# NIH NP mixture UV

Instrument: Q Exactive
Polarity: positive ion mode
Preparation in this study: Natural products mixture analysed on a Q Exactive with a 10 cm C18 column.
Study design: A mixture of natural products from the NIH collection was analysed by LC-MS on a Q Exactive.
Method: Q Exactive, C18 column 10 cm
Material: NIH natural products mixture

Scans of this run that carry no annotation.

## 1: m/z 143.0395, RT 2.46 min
high, >30%:
79.0180,97.0076,120.0235
mid, 5-30%:
70.0129,84.9598,88.0232,102.0129
low, <5%:
78.9972,102.9700,143.0396

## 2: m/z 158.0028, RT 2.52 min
high, >30%:
97.0076,106.9919,125.0025
mid, 5-30%:
78.9972,146.9612
low, <5%:
125.9603,128.9506,135.9454,148.0183,153.9558

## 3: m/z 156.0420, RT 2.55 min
high, >30%:
156.0420
mid, 5-30%:
72.9373,74.0966,90.9477,113.9636,114.9656,115.9641,130.0629,132.9756,133.9746

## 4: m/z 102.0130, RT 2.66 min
high, >30%:
79.0180,88.0232,97.0076
mid, 5-30%:
70.0129,78.9972
low, <5%:
74.9755

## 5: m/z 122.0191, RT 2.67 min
high, >30%:
79.0180,88.0232
mid, 5-30%:
70.0128,97.0076,122.0191

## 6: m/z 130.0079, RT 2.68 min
high, >30%:
87.0041,97.0076,113.9636
mid, 5-30%:
77.9988,78.9971,88.9525,96.0093,107.9503,120.0235,125.9608

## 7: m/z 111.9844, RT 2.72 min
high, >30%:
70.9421,88.9525,89.0018,98.0071
mid, 5-30%:
71.9297,72.8841,77.0129,82.0112,103.0087,106.9629

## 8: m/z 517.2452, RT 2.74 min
high, >30%:
453.2475,517.2457
mid, 5-30%:
313.1516,368.1946,370.2106
low, <5%:
163.0853,262.1534,426.2256,454.2500

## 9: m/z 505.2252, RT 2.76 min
high, >30%:
441.2269,505.2254
mid, 5-30%:
301.1325,356.1748,358.1906,414.2039
low, <5%:
262.1527

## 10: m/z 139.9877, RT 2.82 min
high, >30%:
74.0967,116.9660
mid, 5-30%:
80.9452,114.0889,116.9721
low, <5%:
98.9841

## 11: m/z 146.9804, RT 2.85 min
high, >30%:
123.9643,124.0149
mid, 5-30%:
97.0075,105.9542,122.0191,142.0257,146.9810
low, <5%:
78.9969,102.9892,104.9079

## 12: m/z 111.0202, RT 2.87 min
high, >30%:
87.0041,88.0043,97.0095
mid, 5-30%:
77.0130,79.0180,88.0231
low, <5%:
70.0128,70.9420,77.9990,106.9627

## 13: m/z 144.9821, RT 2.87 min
high, >30%:
122.0192
mid, 5-30%:
97.0076,121.9661
low, <5%:
78.9971

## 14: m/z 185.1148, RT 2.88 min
high, >30%:
84.9598
mid, 5-30%:
102.9702,116.9719,120.9806,134.0121,143.9967,162.0074,185.1147
low, <5%:
116.0020,117.9799

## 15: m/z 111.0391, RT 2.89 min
high, >30%:
87.0041,88.0043,97.0095
mid, 5-30%:
70.9420,77.0128,79.0179,88.0231,88.9524,89.0020
low, <5%:
100.0112

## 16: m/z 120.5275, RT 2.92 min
high, >30%:
79.0214,86.0036,95.0088,97.0076
mid, 5-30%:
76.9985,78.9973,102.0131,102.0913
low, <5%:
80.0247,84.9599

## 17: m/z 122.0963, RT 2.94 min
high, >30%:
79.0180,88.0232
mid, 5-30%:
70.0129,97.0076,122.0963
low, <5%:
100.0243

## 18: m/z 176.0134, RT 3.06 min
high, >30%:
97.0076,106.9920,125.0025
mid, 5-30%:
133.0842,158.0024,159.0634,176.0134
low, <5%:
78.9973,135.0443,148.0181

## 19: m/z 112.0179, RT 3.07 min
high, >30%:
70.9422,71.9294,77.0131,88.9523,89.0019,98.0072
mid, 5-30%:
82.0112,88.0045,100.0109,106.9628

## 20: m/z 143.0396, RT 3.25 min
high, >30%:
79.0180,97.0076,120.0235
mid, 5-30%:
70.0129,78.9972,84.9598,88.0232,102.0129
low, <5%:
143.0398

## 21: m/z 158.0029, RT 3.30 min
high, >30%:
97.0076,106.9919,125.0025
mid, 5-30%:
78.9972,146.9613
low, <5%:
128.9505,130.0074,135.9455,148.0183,153.9565

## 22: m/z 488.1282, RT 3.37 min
high, >30%:
295.0510,424.1300,488.1278
mid, 5-30%:
212.0151,297.0694,323.0472
low, <5%:
130.1159,258.0191,481.1226

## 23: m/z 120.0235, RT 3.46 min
high, >30%:
79.0214,86.0037,97.0076,120.0236
mid, 5-30%:
76.9985,78.9972,95.0089,102.0131,102.0914

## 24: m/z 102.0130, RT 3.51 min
high, >30%:
79.0180,88.0232,97.0076
mid, 5-30%:
70.0129,78.9972
low, <5%:
74.9755

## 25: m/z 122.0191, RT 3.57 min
high, >30%:
79.0180,88.0232
mid, 5-30%:
70.0128,122.0191
low, <5%:
97.0075

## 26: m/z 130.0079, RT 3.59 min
high, >30%:
87.0041,97.0076,113.9636
mid, 5-30%:
71.9296,77.9989,78.9971,88.9526,107.9503,120.0235,125.9608

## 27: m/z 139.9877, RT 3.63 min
high, >30%:
74.0967,116.9660
mid, 5-30%:
114.0889,116.9722
low, <5%:
80.9452

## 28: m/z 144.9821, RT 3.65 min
high, >30%:
122.0192
mid, 5-30%:
97.0076,121.9661
low, <5%:
78.9972,81.0145

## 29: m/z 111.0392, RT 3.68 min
high, >30%:
88.0043,97.0096
mid, 5-30%:
70.9422,77.0131,79.0181,87.0041,88.0232,88.9523
low, <5%:
74.9756,89.0021

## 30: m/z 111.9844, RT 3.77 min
high, >30%:
70.9422,88.9524,89.0020,98.0074
mid, 5-30%:
70.0403,71.9295,77.0130,86.0181,100.0113,106.9629

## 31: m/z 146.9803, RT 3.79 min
high, >30%:
123.9644,124.0150
mid, 5-30%:
97.0076,105.9542,142.0254,146.9807
low, <5%:
102.9894,104.9077,105.9628,122.0192

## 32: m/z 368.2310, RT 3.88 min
high, >30%:
146.0237,160.0757,217.0973,336.1342,368.2310
mid, 5-30%:
146.0601,148.0756,174.0915,189.1022,235.1078

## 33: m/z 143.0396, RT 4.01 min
high, >30%:
79.0181,88.0232,97.0077,120.0236
mid, 5-30%:
70.0129,78.9972,84.9598,102.0131
low, <5%:
143.0401

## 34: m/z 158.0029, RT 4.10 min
high, >30%:
97.0077,106.9920,125.0026
mid, 5-30%:
78.9973
low, <5%:
128.9507,135.9454,146.9612,148.0185,153.9558

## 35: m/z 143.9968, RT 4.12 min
high, >30%:
84.9599
mid, 5-30%:
79.0181,88.0233,97.0077,102.9703,120.0237,120.9809,121.0275,121.9661,122.0193

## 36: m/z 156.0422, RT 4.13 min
high, >30%:
156.0422
mid, 5-30%:
72.9374,74.0968,74.9378,105.0731,113.9636,114.9660,115.9641,130.0629,133.9745

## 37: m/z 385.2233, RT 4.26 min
high, >30%:
195.0652
mid, 5-30%:
146.0238,146.0599,148.0757,152.0469,160.0761,189.1022,217.0976,336.1351
low, <5%:
235.1080

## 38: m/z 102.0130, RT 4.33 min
high, >30%:
79.0181,88.0233,97.0077
mid, 5-30%:
70.0129
low, <5%:
74.9756,78.9973

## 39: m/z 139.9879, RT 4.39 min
high, >30%:
74.0967
mid, 5-30%:
114.0891,116.9660,116.9721
low, <5%:
80.9453,98.9843

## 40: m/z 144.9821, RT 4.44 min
high, >30%:
122.0192
mid, 5-30%:
97.0076,121.9662
low, <5%:
78.9972,104.0085

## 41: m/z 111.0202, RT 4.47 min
high, >30%:
88.0043,97.0095
mid, 5-30%:
77.0130,79.0181,87.0041,88.0233
low, <5%:
70.0132,74.9757,78.9992,93.0700

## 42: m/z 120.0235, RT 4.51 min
high, >30%:
79.0214,86.0037,97.0076,120.0236
mid, 5-30%:
76.9985,78.9971,92.0494,95.0089,102.0130
low, <5%:
102.0913

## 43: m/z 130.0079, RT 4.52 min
high, >30%:
87.0041,97.0076
mid, 5-30%:
71.9296,78.9972,88.9526,96.0094,107.9504,113.9637,120.0235,125.9610

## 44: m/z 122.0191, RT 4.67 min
high, >30%:
79.0180,88.0232
mid, 5-30%:
70.0129,122.0192
low, <5%:
97.0076

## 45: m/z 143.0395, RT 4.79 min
high, >30%:
79.0180,88.0231,97.0076,120.0235
mid, 5-30%:
70.0128,84.9598,102.0128
low, <5%:
78.9972,143.0395

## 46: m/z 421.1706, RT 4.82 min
high, >30%:
421.1700
mid, 5-30%:
189.1020,213.0997
low, <5%:
146.0596,147.0676,148.0755,160.0758,173.0840,191.1177,203.0698

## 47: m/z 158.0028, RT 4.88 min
high, >30%:
97.0076,125.0025
mid, 5-30%:
78.9972,106.9919
low, <5%:
128.9507,146.9613,148.0189,153.9561

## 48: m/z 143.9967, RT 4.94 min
high, >30%:
84.9598
mid, 5-30%:
79.0180,88.0232,97.0076,102.9702,120.0235,120.9806,121.9660,122.0191,134.0122

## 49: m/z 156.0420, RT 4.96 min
high, >30%:
105.0730,156.0421
mid, 5-30%:
72.9374,74.0967,74.9377,90.9476,113.9635,115.9640,130.0628,133.9745

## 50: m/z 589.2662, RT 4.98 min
high, >30%:
425.2162,489.2130,589.2654
mid, 5-30%:
182.9904,285.1214,340.1627,342.1793,425.1627
low, <5%:
303.3240,447.1568

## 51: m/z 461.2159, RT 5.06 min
high, >30%:
461.2171
mid, 5-30%:
121.0649,213.0999
low, <5%:
104.8977,268.3218

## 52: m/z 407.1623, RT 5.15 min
high, >30%:
357.1805,407.1580
mid, 5-30%:
98.0597,192.0659,244.0968,246.1134,294.0792,322.0742
low, <5%:
260.1290,339.1420

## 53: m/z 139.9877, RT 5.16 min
high, >30%:
74.0967
mid, 5-30%:
114.0890,116.9658,116.9720
low, <5%:
80.9452,98.9841

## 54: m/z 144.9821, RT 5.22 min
high, >30%:
121.9661,122.0192
mid, 5-30%:
97.0076
low, <5%:
78.9972,104.0084

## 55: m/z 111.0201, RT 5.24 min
high, >30%:
88.0043,97.0095
mid, 5-30%:
79.0180,87.0041,88.0231
low, <5%:
74.9758,77.0130,89.0019,106.0145

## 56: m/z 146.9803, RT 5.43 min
high, >30%:
123.9644,124.0149
mid, 5-30%:
97.0078,105.9539,142.0254,146.9803
low, <5%:
122.0189

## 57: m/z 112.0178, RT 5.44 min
high, >30%:
89.0020,98.0072
mid, 5-30%:
70.0403,70.9421,71.9296,77.0130,88.0044,88.9524,100.0112
low, <5%:
97.0098

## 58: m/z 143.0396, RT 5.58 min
high, >30%:
79.0181,88.0232,120.0236
mid, 5-30%:
70.0129,97.0076
low, <5%:
78.9971,84.9598,102.0129

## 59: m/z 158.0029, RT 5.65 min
high, >30%:
97.0077,106.9920,125.0026
mid, 5-30%:
78.9973,128.9508,146.9613
low, <5%:
90.9477,125.9611,148.0189,153.9559

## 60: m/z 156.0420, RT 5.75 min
high, >30%:
105.0731,115.9640,156.0422
mid, 5-30%:
72.9374,74.0967,74.9378,77.0419,130.0631,133.1046,133.9748
